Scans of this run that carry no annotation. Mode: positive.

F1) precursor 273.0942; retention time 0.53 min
> 144.0665 / 4
> 176.1561 / 4
> 244.8586 / 4
> 273.0946 / 100

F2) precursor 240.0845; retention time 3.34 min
> 87.0442 / 65
> 158.0813 / 31
> 172.0970 / 100
> 180.0628 / 3
> 240.0845 / 16

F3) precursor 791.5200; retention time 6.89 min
> 511.2860 / 10
> 535.2852 / 11
> 737.4165 / 7
> 791.5249 / 100

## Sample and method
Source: Zea mays, Bacillus subtilis
Acquired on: Q-Exactive
Preparation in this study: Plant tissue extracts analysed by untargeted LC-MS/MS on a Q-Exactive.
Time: time point T1
Material: root
Study: Corn Time Laps II
